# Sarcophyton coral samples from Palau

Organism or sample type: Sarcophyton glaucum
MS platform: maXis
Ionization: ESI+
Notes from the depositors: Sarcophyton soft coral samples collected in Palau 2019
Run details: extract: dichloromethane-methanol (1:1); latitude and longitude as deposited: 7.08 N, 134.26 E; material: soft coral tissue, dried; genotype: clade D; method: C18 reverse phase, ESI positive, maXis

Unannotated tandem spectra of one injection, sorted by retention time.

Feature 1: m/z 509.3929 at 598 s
184.0524|1
193.0627|1
256.2475|6
274.2555|1
283.2492|9
284.2557|1
284.3163|1
339.1880|1
343.2110|2
509.3929|100

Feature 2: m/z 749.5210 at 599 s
184.0514|7
313.2606|2
341.1970|1
361.2620|1
493.2747|8
494.2787|3
497.3060|19
498.3091|6
499.3102|1
746.5562|2
746.5999|2
747.5096|2
747.5804|1
749.5209|100

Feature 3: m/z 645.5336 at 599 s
262.2375|18
264.2532|66
265.2554|15
280.2488|28
500.4787|31
502.4948|90
503.4970|33
518.4906|28
520.5059|99
521.5101|38
535.3220|31
582.4587|12
642.4799|100
643.4829|44

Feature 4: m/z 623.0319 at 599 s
331.9416|14
351.9503|9
393.9616|16
413.9689|10
415.9641|13
455.9837|18
457.9822|7
475.9894|18
477.9865|34
540.0049|83
541.0052|10
558.0135|31
621.4482|10
623.0315|100

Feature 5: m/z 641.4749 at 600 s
262.2360|3
264.2523|6
280.2490|4
383.2097|3
385.2263|4
500.4795|4
502.4937|8
518.4896|4
520.5049|8
581.4538|13
582.4583|5
638.5393|3
639.4614|12
641.4761|100

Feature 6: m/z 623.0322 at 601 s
253.0540|6
331.9416|8
373.9572|6
393.9632|18
413.9704|10
415.9668|9
455.9819|18
475.9884|21
477.9861|22
540.0032|73
541.0081|9
558.0153|23
621.4457|7
623.0322|100

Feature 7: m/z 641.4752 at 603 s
262.2378|8
264.2544|34
280.2496|15
325.2009|16
383.2086|14
385.2266|21
500.4797|24
502.4940|42
518.4887|18
520.5055|51
581.4505|21
638.5363|15
639.4575|56
641.4747|100

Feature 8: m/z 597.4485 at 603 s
341.1980|2
595.4330|100
597.4412|12

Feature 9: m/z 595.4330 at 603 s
339.1814|1
341.1982|1
592.4069|2
593.4154|1
595.4328|100

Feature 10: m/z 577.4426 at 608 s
107.0536|4
119.0547|1
133.0728|1
147.0895|2
159.0913|2
173.1089|1
267.1951|2
295.1743|9
296.1783|1
325.2017|29
326.2047|2
535.3934|2
575.4053|3
577.4426|100

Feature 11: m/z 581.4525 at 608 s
107.0531|13
133.0725|6
145.0734|4
159.0909|8
173.1092|6
211.1281|4
267.1956|6
295.1751|6
296.1794|6
325.2018|100
326.2059|24
578.4460|89
579.4420|62
581.4518|62

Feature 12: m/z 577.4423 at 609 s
107.0533|2
133.0727|1
145.0733|1
147.0893|1
159.0918|1
237.1306|1
267.1955|1
295.1744|11
296.1776|1
323.1884|1
325.2019|14
535.3960|2
575.4081|4
577.4427|100

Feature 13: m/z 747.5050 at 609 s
184.0508|48
185.0538|8
233.0636|8
251.0749|48
269.0869|17
308.1349|10
572.3844|8
581.4521|15
583.4363|11
632.4139|8
684.5209|9
744.5417|100
745.5453|67
747.5054|95

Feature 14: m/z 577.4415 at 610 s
107.0534|9
109.0695|4
133.0716|5
145.0746|4
159.0919|9
173.1089|4
197.1113|4
227.1602|5
267.1939|4
295.1765|6
323.1852|15
325.2015|74
575.4115|26
577.4417|100

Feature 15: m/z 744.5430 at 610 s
184.0506|46
233.0605|6
251.0749|29
269.0865|7
308.1369|7
572.3922|5
576.4995|6
581.4514|11
632.4156|5
684.5206|9
687.4821|6
741.5826|5
742.5254|17
744.5425|100

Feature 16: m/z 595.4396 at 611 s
161.1072|2
283.1486|2
308.1980|3
309.2061|5
310.2127|6
325.2049|2
339.1832|8
341.1990|8
343.2120|2
499.3809|3
592.4071|3
592.6779|5
593.4508|16
595.4389|100

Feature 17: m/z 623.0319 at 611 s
84.9925|9
289.9298|7
331.9461|10
393.9628|15
413.9695|10
415.9649|11
455.9832|13
475.9877|15
477.9858|30
540.0034|82
541.0078|8
558.0166|23
621.4465|22
623.0323|100

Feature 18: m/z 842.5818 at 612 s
300.1487|3
318.1577|3
328.1439|3
346.1537|11
347.1580|2
364.1677|4
365.1696|2
670.4312|3
730.4484|3
782.5558|10
783.5734|7
784.5815|3
840.6180|2
842.5813|100

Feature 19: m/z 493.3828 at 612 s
109.0680|1
139.0821|1
223.1106|1
269.1217|14
270.1209|2
325.2033|3
365.1586|1
381.2511|55
382.2583|14
383.2656|1
490.3176|1
491.3136|1
491.3638|1
493.3813|100

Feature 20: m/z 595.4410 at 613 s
308.1971|5
309.2064|40
310.2126|16
337.2017|5
339.1829|6
341.1954|7
499.3741|7
581.4160|5
592.4131|4
592.4496|5
592.6782|7
593.4171|10
593.4476|9
595.4434|100

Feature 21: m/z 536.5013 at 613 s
94.0313|3
119.0547|1
133.0731|1
135.0887|1
250.2363|8
251.2395|2
256.2463|4
262.2368|100
263.2402|19
264.2454|2
280.2482|18
281.2523|4
500.4775|1
518.4894|2

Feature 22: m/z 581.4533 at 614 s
95.0507|1
107.0541|2
119.0555|2
262.2361|2
310.2634|2
323.1883|9
324.1881|2
325.2027|16
326.2053|5
327.2172|9
328.2198|2
578.4247|9
579.4367|58
581.4515|100

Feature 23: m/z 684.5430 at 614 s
225.0561|100
226.0613|16
243.0718|16
264.1060|24
369.2277|20
429.2546|25
558.4841|42
623.4620|19
624.4736|12
625.4854|17
681.5064|32
682.5128|16
682.5954|17
684.5405|24

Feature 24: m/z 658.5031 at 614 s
179.0487|5
207.0446|9
225.0568|50
226.0588|5
377.1833|5
434.2435|5
489.3135|14
546.3755|19
547.3782|5
549.3375|14
601.4427|23
602.4467|6
656.4879|9
658.5026|100

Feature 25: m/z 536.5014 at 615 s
94.0316|2
95.0525|2
121.0713|1
250.2363|9
256.2480|4
257.2501|1
262.2373|100
263.2407|20
264.2465|3
280.2489|14
281.2502|3
282.2624|1
518.4887|2
533.4503|2

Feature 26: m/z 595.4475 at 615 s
309.2065|56
310.2117|25
311.2189|5
337.1655|5
337.2036|6
341.1974|19
342.2034|4
343.2157|5
499.3751|4
579.4426|16
592.6749|12
593.4569|14
593.6773|7
595.4456|100

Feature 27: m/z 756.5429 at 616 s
274.1298|3
292.1413|2
302.1263|3
320.1363|16
361.2632|6
362.2669|6
584.3923|6
585.3951|3
644.4150|6
645.4160|2
696.5204|9
697.5249|5
753.5503|2
756.5417|100

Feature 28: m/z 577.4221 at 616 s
121.0711|1
159.0926|1
301.2034|3
321.1706|13
322.1750|3
323.1858|5
324.1876|1
325.2027|2
339.1834|3
340.1864|1
574.4546|1
575.4180|1
575.4575|2
577.4216|100

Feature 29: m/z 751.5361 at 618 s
203.1576|3
294.3014|3
307.2860|3
361.2641|23
362.2677|6
392.2848|8
495.2893|7
497.3049|16
498.3085|4
581.4504|2
611.5369|2
696.5197|2
749.5495|7
751.5355|100

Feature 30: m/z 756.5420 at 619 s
320.1375|8
361.2651|11
362.2672|12
392.2847|3
393.2864|3
584.3914|3
644.4106|5
645.4191|3
696.5223|8
697.5218|3
752.5366|5
753.5452|16
754.5469|7
756.5404|100

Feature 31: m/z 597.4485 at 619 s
105.0365|6
147.0910|6
159.0922|6
225.1457|5
267.1927|5
281.1758|8
309.2062|15
310.2108|8
339.1844|24
340.1862|9
341.1980|8
594.5458|6
595.4418|68
597.4513|100

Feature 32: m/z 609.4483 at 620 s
133.0758|1
159.0901|1
341.1966|1
351.1812|1
353.1987|19
354.2017|5
355.2090|1
607.4337|1
609.4485|100

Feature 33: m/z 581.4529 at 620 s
121.0701|1
145.0704|1
147.0918|1
159.0903|1
282.2654|1
322.1744|1
323.1878|6
324.1913|2
325.2000|7
326.2062|1
327.2168|3
578.4247|5
579.4363|29
581.4520|100

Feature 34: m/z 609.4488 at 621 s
353.1987|22
354.2021|6
355.2084|1
607.4341|1
609.4487|100

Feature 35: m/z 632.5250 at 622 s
107.0552|15
133.0725|18
147.0887|15
225.1444|51
226.1507|14
253.1770|21
281.1761|15
327.2171|45
353.2198|16
575.4191|19
629.4744|100
629.5520|26
630.4769|68
632.5223|53

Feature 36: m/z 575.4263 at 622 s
119.0533|1
145.0740|1
191.0092|2
317.1924|1
321.1684|1
323.1834|2
333.1525|1
351.1667|5
463.2977|24
464.3017|7
465.3080|1
573.3956|2
573.4476|3
575.4268|100

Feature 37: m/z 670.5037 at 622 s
147.9856|1
316.1054|1
334.1132|1
428.2382|1
446.2469|7
447.2489|2
558.3751|21
559.3758|7
561.5074|1
667.5034|4
668.4884|2
668.5360|2
668.5880|2
670.5031|100

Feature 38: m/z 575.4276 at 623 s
107.0536|1
191.0063|1
321.1692|2
323.1858|2
333.1541|1
351.1672|5
463.2979|24
464.3008|7
465.3029|1
572.4615|1
572.5113|1
573.3953|1
573.4462|4
575.4264|100

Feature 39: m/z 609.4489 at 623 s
133.0728|2
145.0738|2
159.0908|2
197.1104|2
341.1973|2
351.1823|4
353.1609|2
353.1988|26
354.2017|7
549.4208|2
550.4254|2
606.4708|2
607.4336|17
609.4482|100

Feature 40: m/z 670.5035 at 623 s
147.0917|1
147.9849|3
186.1256|2
226.1606|2
244.1713|2
446.2469|10
447.2472|3
542.4907|4
558.3761|23
559.3781|6
560.5026|3
667.5074|13
668.5046|6
670.5029|100

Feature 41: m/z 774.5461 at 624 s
120.9361|36
163.9839|56
307.2854|20
463.2149|31
611.5391|16
633.5219|49
634.5259|22
731.5023|100
732.5051|63
733.5038|15
771.5679|16
771.6221|15
772.5771|39
774.5451|94

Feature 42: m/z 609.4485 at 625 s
133.0736|3
145.0741|2
173.1085|2
197.1092|2
199.1276|2
225.1447|3
253.1802|2
341.1996|2
351.1803|2
353.1988|32
354.2010|7
355.2103|2
607.4359|10
609.4481|100

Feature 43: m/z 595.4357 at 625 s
81.0327|6
147.0910|7
157.0766|7
167.0468|8
309.2048|9
310.2143|7
325.2018|7
339.1820|100
340.1843|23
341.1978|9
592.4733|9
592.6784|22
593.4548|28
593.6785|8

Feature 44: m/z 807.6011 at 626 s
184.0495|5
210.1637|1
211.1739|1
527.3553|1
572.4985|2
587.4637|1
718.5541|1
738.5609|1
738.6180|1
803.6369|2
804.6011|4
804.7173|1
805.5985|4
807.6003|100

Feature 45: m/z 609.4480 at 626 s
119.0542|4
133.0717|4
145.0739|5
159.0928|6
225.1450|6
325.2046|5
341.1976|4
353.1610|5
353.2003|39
354.2010|7
357.2301|5
549.4312|4
607.4346|12
609.4472|100

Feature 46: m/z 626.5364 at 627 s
84.9931|17
99.0110|8
144.0750|5
297.1923|5
311.2099|12
367.2166|5
563.4434|12
564.4447|5
623.0319|22
623.4637|52
624.0359|7
624.4707|31
624.5189|18
626.5365|100

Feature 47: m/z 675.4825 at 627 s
109.0679|2
147.0914|3
149.1056|3
213.1445|2
325.2004|3
381.3429|5
417.3013|14
418.3053|5
563.3551|11
564.3509|5
645.5462|2
672.5121|5
673.5416|100
675.4843|66

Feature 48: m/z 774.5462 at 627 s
104.0760|17
120.9365|21
163.9830|50
184.0512|26
307.2831|18
463.2170|18
633.5188|31
634.5192|17
663.4084|24
731.5045|70
732.5037|45
771.5849|22
772.5792|100
774.5452|73

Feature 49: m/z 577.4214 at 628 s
321.1697|2
323.1863|1
325.2020|1
339.1798|1
574.4789|1
575.4219|3
577.4216|100

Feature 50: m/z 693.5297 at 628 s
109.0719|1
411.2644|3
412.2735|1
651.4800|1
690.5636|1
691.5225|1
693.5297|100

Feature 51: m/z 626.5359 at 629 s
84.9930|9
99.0109|5
123.0864|3
144.0747|4
297.1935|5
311.2092|10
367.2136|5
563.4342|3
623.0334|13
623.4654|35
624.0352|7
624.4686|19
624.5087|11
626.5344|100

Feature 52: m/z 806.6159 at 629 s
496.3240|1
803.6268|1
804.6254|1
806.6161|100

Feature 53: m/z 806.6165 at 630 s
254.2302|1
496.3207|1
499.3365|1
738.5665|1
802.6263|1
803.6253|2
804.6382|1
806.6157|100

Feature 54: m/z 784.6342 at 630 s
259.2257|16
276.2535|100
277.2571|21
294.2641|10
328.3094|19
394.3555|7
424.3730|11
586.5540|35
587.5634|10
588.5662|7
604.5630|16
605.5707|11
766.6246|11
767.6188|9

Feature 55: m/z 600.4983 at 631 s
121.0715|29
133.0725|23
145.0730|28
147.0890|31
163.0497|100
177.0695|70
191.0858|25
225.1459|25
253.1805|57
281.1740|36
299.1873|63
343.2128|46
597.4515|70
598.4653|38

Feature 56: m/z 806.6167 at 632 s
135.0875|1
482.3191|2
499.3400|3
500.3386|1
577.4123|1
614.5505|2
738.5711|12
739.5712|4
740.5685|1
772.5372|1
802.6208|2
803.6141|4
804.6099|4
806.6179|100

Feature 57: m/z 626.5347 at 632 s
84.9928|11
99.0103|23
311.2086|10
327.2176|6
367.2161|15
369.2317|8
560.4970|16
565.4589|6
623.0312|26
623.4617|49
624.0323|7
624.4673|25
624.5092|16
626.5334|100

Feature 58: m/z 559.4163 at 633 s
105.0372|2
109.0691|5
133.0731|3
135.0879|3
145.0743|3
161.0696|4
163.0861|3
302.2720|5
303.1808|49
304.1806|10
307.1855|3
538.5129|3
557.4413|6
559.4213|100

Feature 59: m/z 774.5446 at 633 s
120.9366|30
145.9701|16
163.9836|59
307.2851|25
463.2163|24
611.5378|14
633.5242|44
634.5256|27
731.5007|85
732.5080|48
733.5111|14
771.5850|21
772.5739|61
774.5455|100

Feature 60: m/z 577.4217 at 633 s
105.0381|1
133.0723|2
171.0934|1
187.1191|1
196.0730|3
203.1681|1
320.2447|2
321.1735|2
323.1824|2
325.2005|6
574.4413|1
575.4098|7
575.4510|5
577.4221|100

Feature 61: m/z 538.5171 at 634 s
252.2514|13
253.2560|3
256.2462|1
264.2524|100
265.2564|21
266.2588|2
282.2648|16
283.2675|3
502.4953|1
520.5052|2
536.6092|3

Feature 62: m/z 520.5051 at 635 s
252.2521|17
253.2567|3
256.2470|3
264.2534|100
265.2582|22
266.2579|2
268.1924|4
282.2635|19
283.2675|3
284.2747|1
298.3282|1
502.4946|3
517.3270|2
518.4578|1

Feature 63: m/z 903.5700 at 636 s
503.2438|12
537.2496|17
538.2540|43
539.2589|15
565.2438|29
566.2475|12
581.2739|10
607.2547|19
625.2659|99
626.2696|39
627.2762|9
885.5585|23
886.5635|15
903.5687|100

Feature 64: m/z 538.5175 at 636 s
82.0285|3
121.0720|2
252.2522|11
253.2571|3
256.2470|3
264.2525|100
265.2564|29
280.2517|2
282.2664|20
283.2693|5
499.2761|2
520.5059|2
535.4138|2
536.6074|9

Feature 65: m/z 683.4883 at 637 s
339.2179|6
360.2797|5
383.2460|17
384.2502|6
399.2430|70
400.2462|21
424.2795|7
427.2379|6
616.5251|8
617.5272|9
623.4651|5
680.5285|35
681.5313|15
683.4880|100

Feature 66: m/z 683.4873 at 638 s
360.2770|8
383.2483|15
384.2521|6
399.2437|95
400.2445|21
424.2794|17
425.2809|6
427.2399|8
445.2441|7
616.5262|15
617.5278|11
680.5248|61
681.5282|37
683.4878|100

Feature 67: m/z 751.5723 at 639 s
119.0552|1
203.1565|1
269.2088|1
294.2996|1
307.2874|2
361.2637|10
362.2693|2
392.2820|3
393.2870|1
469.3114|2
470.3140|1
611.5396|1
612.5379|1
751.5717|100

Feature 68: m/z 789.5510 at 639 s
279.0695|8
297.0837|6
353.1494|2
617.4036|5
618.4073|2
674.4626|3
677.4253|6
678.4287|2
729.5310|10
730.5353|4
731.5341|2
786.5874|15
787.5939|9
789.5530|100

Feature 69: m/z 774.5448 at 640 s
120.9348|26
145.9705|14
163.9837|60
307.2860|21
463.2151|26
633.5218|47
634.5256|18
731.4999|100
732.5040|59
733.5004|15
771.5640|38
772.0637|14
772.5709|100
774.5475|95

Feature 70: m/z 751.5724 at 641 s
203.1583|1
294.3051|1
307.2874|1
361.2634|6
362.2676|1
392.2840|2
469.3088|3
470.3130|1
709.5217|1
749.5734|1
751.5723|100

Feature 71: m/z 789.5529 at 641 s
207.0819|2
235.0786|2
279.0710|13
297.0820|10
353.1491|2
617.4042|4
618.4069|2
677.4268|4
678.4345|2
729.5318|9
730.5363|6
786.5883|16
787.5956|9
789.5519|100

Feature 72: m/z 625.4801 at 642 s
99.0105|9
192.0912|4
369.2305|43
370.2334|9
475.9873|4
477.9842|7
540.0033|13
558.0160|5
565.4543|7
622.0287|100
623.0317|29
623.4689|11
623.5166|6
625.4801|74

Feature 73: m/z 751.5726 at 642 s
203.1577|1
269.2107|1
307.2872|2
361.2641|10
362.2675|3
392.2838|3
393.2908|1
469.3064|3
597.4490|1
611.5441|1
709.5259|1
748.6385|1
749.5745|2
751.5726|100

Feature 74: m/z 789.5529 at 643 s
235.0773|2
251.0751|2
261.0579|3
279.0722|16
280.0758|3
297.0837|8
617.3992|4
677.4269|4
678.4315|2
729.5275|12
730.5351|5
786.5878|15
787.5889|8
789.5532|100

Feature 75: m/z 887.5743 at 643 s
531.2371|11
549.2513|6
559.2333|8
591.2595|100
592.2614|40
593.2620|8
608.2623|16
609.2695|52
610.2743|16
869.5635|12
870.5670|9
884.6251|26
885.6338|14
887.5746|26

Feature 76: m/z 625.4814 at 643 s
84.9930|5
99.0102|12
311.2071|5
369.2289|6
477.9838|9
540.0017|14
558.0132|5
565.4558|9
566.4606|4
622.0291|100
623.0312|27
623.4610|14
623.5168|9
625.4789|54

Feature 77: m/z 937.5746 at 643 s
404.1868|9
432.1819|12
460.1844|9
492.2090|66
493.2112|24
556.2002|7
599.2487|28
600.2546|8
627.2454|80
628.2465|33
629.2340|14
659.2727|100
660.2747|34
661.2792|10

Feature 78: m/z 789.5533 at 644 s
233.0627|5
251.0740|3
279.0720|23
280.0740|4
297.0833|14
298.0851|3
353.1479|4
617.3986|4
677.4265|4
729.5353|10
730.5375|6
786.5904|14
787.5961|7
789.5521|100

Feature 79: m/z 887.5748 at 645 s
531.2378|11
549.2496|7
559.2304|6
591.2595|100
592.2621|48
593.2625|9
608.2622|14
609.2711|49
610.2744|23
869.5643|10
870.5648|9
884.6310|16
885.6326|9
887.5743|25

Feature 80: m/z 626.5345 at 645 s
84.9922|9
99.0106|27
311.2091|10
312.2116|5
369.2312|7
371.2444|5
559.4634|5
563.4454|6
623.0269|25
623.4640|11
624.0308|10
624.4719|7
624.5192|14
626.5351|100

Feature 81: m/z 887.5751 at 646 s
531.2372|11
549.2476|8
559.2326|8
560.2322|4
591.2592|100
592.2629|43
593.2654|8
608.2621|13
609.2695|48
610.2740|19
869.5616|10
870.5659|8
884.6290|4
887.5742|27

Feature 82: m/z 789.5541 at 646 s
233.0623|7
251.0745|3
279.0720|33
280.0743|5
297.0839|22
298.0909|4
353.1483|4
617.4029|4
677.4254|5
729.5309|10
730.5378|5
786.5947|6
787.6292|3
789.5523|100

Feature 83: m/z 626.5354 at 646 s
84.9932|10
99.0110|14
209.1705|3
257.2316|4
311.2098|12
312.2164|3
369.2306|10
563.4418|4
623.0325|9
623.4547|6
623.5032|7
624.0344|4
624.5099|9
626.5359|100

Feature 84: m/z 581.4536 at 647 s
266.2670|3
276.2168|4
282.2669|4
284.2824|4
325.2023|41
326.2056|9
327.2143|7
343.2104|3
513.4281|3
546.5208|4
564.5324|6
566.5470|4
579.4379|12
581.4523|100

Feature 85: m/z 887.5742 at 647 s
531.2365|11
532.2416|4
549.2474|8
559.2319|8
591.2595|100
592.2627|41
593.2656|8
608.2631|14
609.2701|47
610.2737|18
611.2759|4
869.5644|10
870.5669|7
887.5739|26

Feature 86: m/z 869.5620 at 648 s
104.0743|3
132.0738|1
519.3731|1
531.2379|2
533.2539|2
534.2518|1
591.2590|42
592.2631|22
593.2706|8
594.2789|2
685.6045|1
866.6588|1
867.6506|3
869.5637|100

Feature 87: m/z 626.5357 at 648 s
84.9929|16
99.0105|8
144.0759|3
311.2092|12
369.2340|7
371.2456|4
563.4390|4
565.4562|4
623.0316|7
623.4658|12
624.0344|3
624.4714|7
624.5173|10
626.5360|100

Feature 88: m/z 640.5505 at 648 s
84.9929|20
95.0514|4
144.0771|3
151.1216|3
177.1418|4
193.1386|3
195.1522|6
267.2514|3
295.1783|8
297.1920|20
298.1939|2
637.4930|11
638.5336|41
640.5517|100

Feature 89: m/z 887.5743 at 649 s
531.2371|11
532.2404|4
549.2466|8
559.2324|8
591.2596|100
592.2628|41
593.2659|8
608.2625|14
609.2702|46
610.2734|18
611.2769|4
869.5632|11
870.5661|7
887.5735|25

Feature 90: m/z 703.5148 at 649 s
286.1290|2
304.1425|2
322.1525|2
350.1483|2
434.2833|2
461.2494|1
462.2791|1
479.2560|3
591.3860|14
592.3922|6
593.3947|1
700.5491|1
701.5568|1
703.5139|100

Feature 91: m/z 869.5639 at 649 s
104.0747|5
132.0749|2
531.2363|1
533.2518|17
534.2528|4
535.2694|1
591.2603|49
592.2652|34
593.2744|44
594.2774|15
595.2845|3
848.6632|1
867.6404|2
869.5626|100
